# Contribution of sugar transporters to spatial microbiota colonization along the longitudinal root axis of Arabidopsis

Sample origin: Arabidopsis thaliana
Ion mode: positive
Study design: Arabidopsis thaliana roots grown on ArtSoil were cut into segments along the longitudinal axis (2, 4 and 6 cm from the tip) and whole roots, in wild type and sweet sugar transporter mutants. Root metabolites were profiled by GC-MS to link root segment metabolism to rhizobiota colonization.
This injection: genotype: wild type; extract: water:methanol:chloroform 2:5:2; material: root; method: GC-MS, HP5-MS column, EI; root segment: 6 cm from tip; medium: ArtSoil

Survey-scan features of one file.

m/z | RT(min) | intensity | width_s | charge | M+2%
214.053 | 6.72 | 8.6e3 | 1 | 1 | -
155.017 | 6.75 | 1.2e4 | 1 | - | -
240.034 | 6.75 | 8.6e3 | 1 | 1 | 10
225.061 | 6.75 | 7.8e3 | 1 | - | -
278.108 | 6.75 | 5.9e3 | 1 | 1 | 16
332.080 | 6.75 | 5.9e3 | 1 | 1 | -
88.020 | 6.75 | 4.4e3 | 2 | - | -
221.086 | 6.75 | 4.1e3 | 2 | 1 | -
87.068 | 6.75 | 3.9e3 | 1 | - | -
122.099 | 6.75 | 3.8e3 | 1 | - | -
111.106 | 6.75 | 3.7e3 | 1 | - | -
95.084 | 6.75 | 3.2e3 | 2 | - | -
138.128 | 6.75 | 3.0e3 | 1 | - | -
102.075 | 6.75 | 1.9e4 | 2 | - | -
97.090 | 6.75 | 1.5e4 | 1 | 1 | -
154.124 | 6.75 | 1.4e4 | 1 | 1 | -
83.086 | 6.75 | 1.3e4 | 1 | 1 | -
139.137 | 6.75 | 1.1e4 | 1 | - | -
82.067 | 6.75 | 1.1e4 | 1 | - | -
124.113 | 6.75 | 9.6e3 | 1 | 1 | -
169.147 | 6.75 | 8.2e3 | 1 | 1 | -
67.055 | 6.75 | 5.3e3 | 1 | - | -
69.070 | 6.75 | 5.3e3 | 2 | - | -
81.069 | 6.75 | 5.0e3 | 1 | - | -
126.093 | 6.75 | 4.7e3 | 1 | - | -
105.020 | 6.75 | 4.4e3 | 2 | - | -
96.085 | 6.75 | 4.3e3 | 1 | - | -
110.022 | 6.75 | 4.3e3 | 4 | - | -
94.067 | 6.75 | 3.5e3 | 1 | - | -
147.175 | 6.75 | 3.5e3 | 17 | - | -
141.117 | 6.75 | 3.4e3 | 1 | - | -
207.034 | 6.80 | 8.0e3 | 2 | 1 | 16
325.116 | 6.80 | 1.5e4 | 1 | 1 | 20
265.023 | 6.80 | 9.6e3 | 1 | - | -
126.092 | 6.82 | 4.3e3 | 1 | - | -
97.090 | 6.82 | 1.3e4 | 1 | 1 | -
154.124 | 6.82 | 1.3e4 | 2 | 1 | -
83.086 | 6.82 | 1.2e4 | 1 | 1 | -
139.136 | 6.82 | 1.2e4 | 1 | - | -
82.067 | 6.82 | 9.4e3 | 1 | - | -
124.113 | 6.82 | 9.2e3 | 1 | 1 | -
169.147 | 6.82 | 6.8e3 | 2 | 1 | -
67.055 | 6.82 | 4.9e3 | 2 | - | -
81.069 | 6.82 | 4.7e3 | 2 | - | -
96.084 | 6.82 | 3.8e3 | 2 | - | -
94.067 | 6.82 | 3.6e3 | 2 | - | -
87.068 | 6.82 | 3.5e3 | 2 | - | -
111.105 | 6.82 | 3.2e3 | 1 | - | -
69.069 | 6.82 | 4.4e3 | 2 | - | -
100.039 | 6.84 | 4.9e3 | 2 | - | -
145.070 | 6.90 | 3.6e3 | 2 | - | -
125.043 | 6.92 | 5.9e3 | 1 | - | -
169.032 | 6.92 | 3.8e3 | 1 | - | -
110.022 | 6.93 | 9.4e3 | 2 | - | -
225.060 | 6.93 | 7.2e3 | 1 | - | -
221.085 | 6.93 | 4.8e3 | 2 | 1 | 18
205.054 | 6.93 | 4.6e3 | 1 | 1 | -
152.053 | 6.96 | 9.7e3 | 1 | 1 | 5
66.522 | 7.01 | 6.4e3 | 1 | - | -
144.069 | 7.01 | 4.8e3 | 1 | - | -
114.025 | 7.01 | 3.6e3 | 2 | - | -
117.050 | 7.01 | 2.8e4 | 1 | - | -
103.003 | 7.01 | 2.6e4 | 1 | - | -
88.029 | 7.01 | 2.3e4 | 1 | - | -
70.022 | 7.01 | 2.1e4 | 1 | - | -
104.050 | 7.01 | 2.0e4 | 1 | - | -
118.028 | 7.01 | 2.0e4 | 1 | - | -
188.057 | 7.01 | 1.9e4 | 1 | - | -
105.024 | 7.01 | 1.8e4 | 1 | - | -
175.051 | 7.01 | 1.7e4 | 1 | - | -
164.078 | 7.01 | 1.7e4 | 1 | - | -
116.019 | 7.01 | 1.5e4 | 1 | - | -
71.031 | 7.01 | 1.4e4 | 2 | - | -
113.025 | 7.01 | 1.1e4 | 1 | - | -
158.011 | 7.01 | 1.1e4 | 1 | 1 | -
136.045 | 7.01 | 1.1e4 | 1 | - | -
143.994 | 7.01 | 9.0e3 | 1 | 1 | -
176.042 | 7.01 | 8.4e3 | 1 | - | -
99.017 | 7.01 | 6.8e3 | 2 | - | -
86.973 | 7.01 | 6.7e3 | 2 | - | -
87.005 | 7.01 | 6.4e3 | 2 | - | -
121.025 | 7.01 | 6.3e3 | 1 | - | -
165.064 | 7.01 | 6.2e3 | 2 | - | -
129.978 | 7.01 | 6.1e3 | 1 | - | -
104.004 | 7.01 | 5.7e3 | 1 | - | -
147.442 | 7.01 | 5.1e3 | 1 | - | -
189.068 | 7.01 | 4.6e3 | 2 | - | -
79.123 | 7.01 | 4.5e3 | 117 | - | -
113.947 | 7.01 | 4.1e3 | 1 | - | -
67.019 | 7.01 | 3.9e3 | 2 | - | -
114.022 | 7.01 | 3.6e3 | 2 | - | -
129.054 | 7.01 | 3.4e3 | 1 | - | -
137.032 | 7.01 | 3.3e3 | 2 | - | -
84.998 | 7.01 | 3.1e3 | 1 | - | -
147.533 | 7.01 | 3.1e3 | 1 | - | -
147.413 | 7.02 | 5.0e3 | 1 | - | -
144.067 | 7.02 | 4.7e3 | 2 | - | -
177.077 | 7.03 | 5.3e3 | 1 | - | -
219.088 | 7.03 | 5.1e3 | 1 | - | -
269.996 | 7.03 | 8.7e3 | 1 | - | -
192.988 | 7.03 | 6.2e3 | 1 | 1 | 13
285.011 | 7.03 | 5.2e3 | 2 | 1 | -
359.068 | 7.03 | 5.1e3 | 1 | - | -
252.981 | 7.03 | 4.4e3 | 1 | - | -
325.018 | 7.03 | 4.4e3 | 1 | 1 | 22
281.053 | 7.03 | 3.5e3 | 3 | 1 | 21
270.991 | 7.03 | 3.4e3 | 2 | - | -
339.041 | 7.04 | 1.5e4 | 1 | 1 | 23
250.973 | 7.04 | 1.4e4 | 1 | - | -
248.990 | 7.04 | 1.1e4 | 1 | - | -
323.009 | 7.04 | 1.1e4 | 1 | 1 | -
155.053 | 7.04 | 8.7e3 | 1 | - | -
153.994 | 7.04 | 8.1e3 | 1 | 2 | -
191.002 | 7.04 | 7.3e3 | 2 | 1 | -
222.939 | 7.04 | 4.6e3 | 1 | - | -
265.021 | 7.04 | 3.9e3 | 2 | - | -
251.973 | 7.04 | 3.8e3 | 1 | - | -
236.956 | 7.04 | 3.6e3 | 1 | - | -
178.977 | 7.04 | 3.1e3 | 1 | - | -
207.033 | 7.05 | 7.8e3 | 2 | 1 | 21
113.084 | 7.05 | 6.2e3 | 2 | - | -
157.092 | 7.05 | 4.3e3 | 3 | - | -
117.048 | 7.05 | 4.6e3 | 2 | - | -
262.149 | 7.07 | 5.3e3 | 1 | - | -
133.048 | 7.07 | 3.4e3 | 2 | - | -
248.133 | 7.07 | 3.3e3 | 1 | - | -
100.057 | 7.07 | 3.0e3 | 1 | - | -
111.069 | 7.09 | 5.4e3 | 2 | - | -
71.050 | 7.09 | 9.7e3 | 1 | - | -
101.043 | 7.09 | 6.9e3 | 1 | - | -
129.074 | 7.09 | 3.3e3 | 2 | - | -
82.066 | 7.09 | 3.0e3 | 2 | - | -
117.072 | 7.12 | 4.2e3 | 1 | - | -
137.061 | 7.14 | 5.3e3 | 1 | - | -
152.054 | 7.15 | 5.2e3 | 2 | 1 | -
91.054 | 7.15 | 2.9e3 | 2 | - | -
170.101 | 7.15 | 4.1e3 | 1 | - | -
188.112 | 7.15 | 3.0e3 | 1 | - | -
355.072 | 7.17 | 2.0e4 | 1 | 1 | 24
267.002 | 7.17 | 1.6e4 | 1 | 1 | 20
85.041 | 7.17 | 4.5e3 | 6 | - | -
117.073 | 7.22 | 4.8e3 | 1 | - | -
191.094 | 7.22 | 4.5e3 | 2 | 1 | -
157.069 | 7.23 | 9.0e3 | 1 | 1 | 6
117.038 | 7.27 | 1.0e4 | 1 | - | -
187.116 | 7.27 | 1.1e4 | 1 | 1 | -
131.044 | 7.27 | 5.6e3 | 1 | - | -
129.040 | 7.27 | 3.0e3 | 2 | - | -
267.003 | 7.30 | 6.8e3 | 2 | - | -
355.072 | 7.30 | 7.7e3 | 2 | 1 | 28
267.000 | 7.30 | 7.2e3 | 1 | 1 | 24
165.062 | 7.34 | 1.8e4 | 1 | 1 | 5
106.066 | 7.34 | 7.1e3 | 1 | - | -
195.109 | 7.34 | 4.4e3 | 1 | - | -
178.069 | 7.34 | 3.5e3 | 1 | - | -
82.532 | 7.35 | 3.0e3 | 1 | - | -
89.043 | 7.39 | 3.2e3 | 2 | - | -
70.067 | 7.39 | 9.9e3 | 2 | - | -
249.990 | 7.40 | 6.2e3 | 2 | - | -
250.998 | 7.40 | 5.7e3 | 1 | 1 | -
117.023 | 7.40 | 3.7e3 | 1 | - | -
149.057 | 7.40 | 2.4e4 | 2 | - | -
248.991 | 7.40 | 2.3e4 | 1 | - | -
207.034 | 7.40 | 1.9e4 | 2 | 1 | 18
74.048 | 7.40 | 1.1e4 | 2 | - | -
69.070 | 7.40 | 9.3e3 | 2 | - | -
131.037 | 7.40 | 7.7e3 | 16 | - | -
191.004 | 7.40 | 6.5e3 | 2 | 1 | -
205.021 | 7.40 | 3.9e3 | 2 | - | -
150.055 | 7.40 | 3.5e3 | 2 | - | -
285.049 | 7.40 | 3.1e3 | 1 | - | -
109.102 | 7.42 | 5.4e3 | 2 | - | -
68.062 | 7.42 | 4.0e3 | 1 | - | -
355.074 | 7.42 | 3.3e3 | 1 | - | -
124.125 | 7.42 | 3.1e3 | 1 | - | -
67.055 | 7.42 | 7.7e3 | 1 | - | -
97.102 | 7.42 | 6.4e3 | 1 | - | -
82.078 | 7.42 | 3.2e3 | 2 | - | -
118.999 | 7.44 | 4.1e3 | 1 | - | -
256.073 | 7.44 | 2.3e4 | 2 | 1 | 9
195.008 | 7.44 | 2.0e4 | 1 | 1 | -
133.015 | 7.44 | 1.8e4 | 1 | - | -
134.996 | 7.44 | 1.7e4 | 1 | - | -
98.008 | 7.44 | 1.5e4 | 1 | - | -
89.042 | 7.44 | 8.9e3 | 1 | 1 | -
115.004 | 7.44 | 5.7e3 | 1 | - | -
151.032 | 7.44 | 5.1e3 | 1 | - | -
212.031 | 7.44 | 4.8e3 | 1 | - | -
120.985 | 7.44 | 4.3e3 | 1 | - | -
136.986 | 7.44 | 4.0e3 | 2 | - | -
210.030 | 7.44 | 3.3e3 | 1 | - | -
209.024 | 7.44 | 3.1e3 | 1 | - | -
242.187 | 7.44 | 3.0e3 | 1 | - | -
75.105 | 7.46 | 5.0e3 | 3 | - | -
117.073 | 7.48 | 3.6e3 | 2 | - | -
75.105 | 7.51 | 5.0e3 | 1 | - | -
184.041 | 7.52 | 1.8e4 | 1 | 1 | 5
134.044 | 7.52 | 1.4e4 | 2 | - | -
130.069 | 7.52 | 8.3e3 | 30 | - | -
110.022 | 7.52 | 6.8e3 | 2 | 1 | -
241.054 | 7.52 | 4.3e3 | 2 | - | -
86.043 | 7.55 | 1.5e4 | 1 | 1 | 10
61.019 | 7.55 | 5.6e3 | 1 | - | -
116.048 | 7.55 | 3.8e3 | 1 | - | -
101.057 | 7.55 | 3.3e3 | 1 | - | -
103.058 | 7.55 | 2.1e4 | 1 | - | -
191.116 | 7.55 | 1.8e4 | 1 | 1 | 9
102.038 | 7.55 | 1.2e4 | 1 | - | -
119.076 | 7.55 | 1.2e4 | 1 | - | -
146.082 | 7.55 | 1.0e4 | 1 | - | -
104.054 | 7.55 | 9.9e3 | 1 | - | -
60.031 | 7.55 | 9.9e3 | 1 | - | -
99.038 | 7.55 | 8.1e3 | 2 | - | -
171.077 | 7.55 | 6.4e3 | 1 | - | -
162.077 | 7.55 | 5.7e3 | 1 | - | -
102.069 | 7.55 | 5.6e3 | 1 | - | -
72.039 | 7.55 | 5.4e3 | 2 | - | -
100.009 | 7.55 | 3.6e3 | 1 | - | -
131.041 | 7.56 | 5.3e3 | 2 | - | -
211.002 | 7.57 | 2.5e4 | 1 | 1 | 9
253.048 | 7.57 | 7.9e3 | 1 | 1 | 10
237.016 | 7.57 | 3.9e3 | 1 | - | -
227.033 | 7.57 | 3.3e3 | 1 | 1 | 14
188.093 | 7.60 | 6.7e3 | 1 | - | -
172.062 | 7.60 | 5.6e3 | 1 | - | -
216.088 | 7.60 | 6.6e3 | 1 | - | -
117.073 | 7.60 | 4.0e3 | 1 | - | -
147.175 | 7.60 | 3.7e3 | 36 | - | -
85.101 | 7.61 | 5.7e3 | 1 | - | -
70.077 | 7.61 | 3.1e3 | 2 | - | -
71.086 | 7.61 | 1.1e4 | 1 | 1 | -
117.074 | 7.78 | 9.8e3 | 2 | - | -
131.085 | 7.78 | 3.2e3 | 1 | - | -
72.040 | 7.80 | 2.5e4 | 1 | - | -
60.025 | 7.80 | 2.2e4 | 1 | - | -
116.054 | 7.80 | 2.1e4 | 1 | - | -
75.105 | 7.80 | 1.4e4 | 2 | - | -
108.026 | 7.80 | 1.4e4 | 1 | - | -
107.019 | 7.80 | 1.3e4 | 2 | - | -
127.024 | 7.80 | 1.3e4 | 2 | - | -
61.012 | 7.80 | 1.1e4 | 2 | - | -
88.020 | 7.80 | 1.0e4 | 1 | - | -
64.012 | 7.80 | 8.2e3 | 1 | - | -
126.017 | 7.80 | 7.0e3 | 2 | - | -
80.998 | 7.80 | 5.9e3 | 2 | - | -
109.016 | 7.80 | 5.7e3 | 1 | - | -
88.055 | 7.80 | 3.8e3 | 2 | - | -
71.031 | 7.80 | 3.7e3 | 1 | - | -
158.065 | 7.80 | 3.5e3 | 1 | - | -
86.037 | 7.80 | 3.4e3 | 2 | - | -
63.007 | 7.80 | 2.7e4 | 1 | - | -
130.070 | 7.80 | 2.7e4 | 2 | - | -
91.036 | 7.80 | 1.9e4 | 1 | - | -
195.039 | 7.80 | 1.6e4 | 1 | 1 | -
143.016 | 7.80 | 1.0e4 | 1 | - | -
131.074 | 7.80 | 8.6e3 | 2 | - | -
70.019 | 7.80 | 7.6e3 | 1 | - | -
100.023 | 7.80 | 6.5e3 | 1 | - | -
200.073 | 7.80 | 6.1e3 | 1 | 1 | -
232.044 | 7.80 | 5.6e3 | 1 | - | -
227.058 | 7.80 | 5.2e3 | 1 | - | -
120.033 | 7.80 | 5.2e3 | 2 | - | -
369.125 | 7.84 | 1.6e4 | 1 | 1 | 29
265.022 | 7.84 | 5.9e3 | 1 | - | -
248.991 | 7.84 | 4.0e3 | 1 | 1 | -
117.038 | 7.84 | 3.9e3 | 2 | - | -
207.033 | 7.84 | 5.1e3 | 2 | - | -
218.111 | 7.88 | 8.1e3 | 1 | 1 | 10
169.033 | 7.91 | 6.7e3 | 1 | - | -
169.033 | 7.95 | 4.9e3 | 2 | - | -
227.116 | 7.96 | 4.7e3 | 2 | - | -
159.122 | 7.99 | 4.0e3 | 1 | - | -
205.020 | 8.04 | 3.4e3 | 1 | - | -
265.022 | 8.04 | 2.6e4 | 1 | 1 | 22
207.034 | 8.04 | 1.9e4 | 2 | 1 | 15
248.990 | 8.04 | 1.7e4 | 1 | 1 | 27
191.005 | 8.04 | 5.4e3 | 1 | - | -
171.078 | 8.04 | 1.4e4 | 2 | 1 | -
131.037 | 8.04 | 1.2e4 | 3 | - | -
74.047 | 8.04 | 1.1e4 | 2 | - | -
191.003 | 8.04 | 6.1e3 | 2 | 1 | -
66.022 | 8.04 | 5.9e3 | 2 | - | -
133.042 | 8.04 | 5.5e3 | 2 | - | -
173.061 | 8.04 | 5.0e3 | 1 | - | -
146.083 | 8.04 | 4.6e3 | 2 | - | -
150.055 | 8.04 | 4.0e3 | 2 | - | -
100.021 | 8.04 | 3.1e3 | 2 | - | -
99.038 | 8.05 | 5.1e3 | 2 | - | -
132.036 | 8.05 | 4.1e3 | 2 | - | -
233.103 | 8.05 | 3.3e3 | 1 | 1 | -
174.114 | 8.06 | 2.5e4 | 2 | 1 | -
86.043 | 8.06 | 4.5e3 | 2 | 1 | -
110.023 | 8.07 | 3.7e3 | 2 | 1 | -
155.044 | 8.07 | 3.0e3 | 1 | - | -
186.006 | 8.08 | 3.5e3 | 1 | 1 | -
100.022 | 8.13 | 3.3e3 | 3 | - | -
248.078 | 8.14 | 7.1e3 | 1 | - | -
180.085 | 8.15 | 1.5e4 | 1 | 1 | 4
106.066 | 8.15 | 1.1e4 | 1 | 1 | -
131.089 | 8.15 | 9.5e3 | 2 | 1 | -
75.105 | 8.15 | 5.0e3 | 15 | 1 | -
117.074 | 8.16 | 1.8e4 | 1 | - | -
116.066 | 8.16 | 7.1e3 | 1 | - | -
101.043 | 8.16 | 6.3e3 | 1 | - | -
100.076 | 8.16 | 6.2e3 | 1 | - | -
89.042 | 8.16 | 5.3e3 | 2 | - | -
130.069 | 8.16 | 4.5e3 | 9 | - | -
127.061 | 8.16 | 3.6e3 | 1 | - | -
194.076 | 8.19 | 6.1e3 | 2 | 1 | -
110.022 | 8.21 | 1.0e4 | 1 | - | -
336.048 | 8.21 | 5.7e3 | 1 | 1 | -
241.049 | 8.21 | 3.2e3 | 2 | - | -
190.173 | 8.29 | 5.6e3 | 2 | 1 | -
91.055 | 8.29 | 3.7e3 | 2 | - | -
144.049 | 8.32 | 7.8e3 | 1 | - | -
74.048 | 8.32 | 7.0e3 | 2 | - | -
146.067 | 8.32 | 4.0e3 | 1 | - | -
159.073 | 8.32 | 3.0e3 | 1 | - | -
130.034 | 8.32 | 5.0e3 | 1 | - | -
130.066 | 8.32 | 4.2e3 | 2 | - | -
118.051 | 8.32 | 3.5e3 | 1 | - | -
88.058 | 8.32 | 3.2e3 | 2 | - | -
85.102 | 8.32 | 4.7e3 | 2 | 1 | -
77.023 | 8.33 | 1.9e4 | 18 | - | -
71.086 | 8.33 | 4.2e3 | 2 | - | -
117.039 | 8.34 | 2.1e4 | 1 | - | -
201.132 | 8.34 | 2.0e4 | 1 | 1 | 5
129.038 | 8.34 | 6.7e3 | 2 | - | -
184.042 | 8.36 | 3.8e3 | 2 | 1 | -
228.068 | 8.36 | 6.0e3 | 1 | - | -
110.022 | 8.36 | 3.0e3 | 2 | - | -
131.088 | 8.38 | 6.7e3 | 2 | - | -
130.070 | 8.38 | 4.0e3 | 5 | - | -
186.096 | 8.39 | 3.0e3 | 1 | - | -
131.087 | 8.42 | 3.6e3 | 1 | - | -
86.043 | 8.44 | 2.4e4 | 1 | 1 | 4
133.051 | 8.44 | 8.9e3 | 1 | - | -
130.061 | 8.44 | 5.7e3 | 1 | - | -
262.150 | 8.44 | 5.6e3 | 1 | 1 | -
100.059 | 8.45 | 2.1e4 | 1 | - | -
259.082 | 8.45 | 3.2e3 | 2 | 1 | -
259.079 | 8.46 | 3.8e3 | 1 | - | -
158.138 | 8.50 | 2.0e4 | 1 | 1 | -
70.078 | 8.51 | 3.3e3 | 1 | - | -
71.086 | 8.51 | 1.0e4 | 2 | - | -
85.101 | 8.51 | 7.9e3 | 2 | - | -
69.070 | 8.52 | 3.1e3 | 3 | - | -
162.057 | 8.53 | 3.6e3 | 2 | - | -
228.040 | 8.53 | 2.8e4 | 1 | - | -
177.074 | 8.53 | 2.6e4 | 1 | 1 | -
122.970 | 8.53 | 2.5e4 | 1 | - | -
106.971 | 8.53 | 2.5e4 | 1 | - | -
318.095 | 8.53 | 2.4e4 | 1 | - | -
293.145 | 8.53 | 2.0e4 | 1 | 1 | 16
223.079 | 8.53 | 1.9e4 | 1 | - | -
181.958 | 8.53 | 1.8e4 | 1 | - | -
175.062 | 8.53 | 1.7e4 | 1 | - | -
60.033 | 8.53 | 1.6e4 | 1 | - | -
159.067 | 8.53 | 1.4e4 | 1 | 1 | -
373.093 | 8.53 | 1.4e4 | 1 | - | -
116.064 | 8.53 | 1.4e4 | 1 | - | -
91.055 | 8.53 | 1.2e4 | 1 | - | -
305.068 | 8.53 | 1.1e4 | 1 | - | -
130.073 | 8.53 | 1.0e4 | 2 | - | -
165.971 | 8.53 | 9.9e3 | 1 | - | -
137.978 | 8.53 | 9.7e3 | 1 | - | -
287.042 | 8.53 | 9.2e3 | 1 | - | -
251.987 | 8.53 | 8.4e3 | 2 | - | -
101.996 | 8.53 | 8.0e3 | 1 | - | -
238.978 | 8.53 | 7.5e3 | 1 | - | -
121.986 | 8.53 | 6.7e3 | 1 | - | -
174.091 | 8.53 | 6.3e3 | 2 | - | -
183.970 | 8.53 | 6.1e3 | 1 | - | -
128.066 | 8.53 | 5.9e3 | 2 | - | -
263.133 | 8.53 | 5.1e3 | 1 | - | -
311.071 | 8.53 | 5.0e3 | 1 | - | -
105.981 | 8.53 | 4.7e3 | 1 | - | -
197.988 | 8.53 | 4.5e3 | 2 | - | -
158.977 | 8.53 | 4.4e3 | 1 | - | -
184.968 | 8.53 | 4.3e3 | 1 | - | -
162.054 | 8.53 | 4.2e3 | 1 | - | -
143.039 | 8.53 | 4.1e3 | 1 | - | -
154.012 | 8.53 | 4.0e3 | 1 | - | -
102.042 | 8.53 | 3.9e3 | 2 | - | -
318.251 | 8.53 | 3.6e3 | 1 | - | -
375.091 | 8.53 | 3.5e3 | 2 | - | -
83.032 | 8.53 | 3.4e3 | 1 | - | -
99.025 | 8.53 | 3.3e3 | 1 | - | -
166.966 | 8.53 | 2.9e4 | 2 | 1 | -
222.087 | 8.53 | 2.8e4 | 1 | - | -
71.032 | 8.53 | 2.6e4 | 1 | - | -
76.031 | 8.53 | 2.0e4 | 1 | - | -
70.024 | 8.53 | 2.0e4 | 1 | - | -
145.052 | 8.53 | 2.0e4 | 1 | 1 | -
85.048 | 8.53 | 1.8e4 | 1 | - | -
239.070 | 8.53 | 1.7e4 | 1 | 1 | -
88.954 | 8.53 | 1.7e4 | 1 | - | -
253.996 | 8.53 | 1.6e4 | 1 | - | -
87.063 | 8.53 | 1.6e4 | 1 | - | -
229.034 | 8.53 | 1.4e4 | 1 | - | -
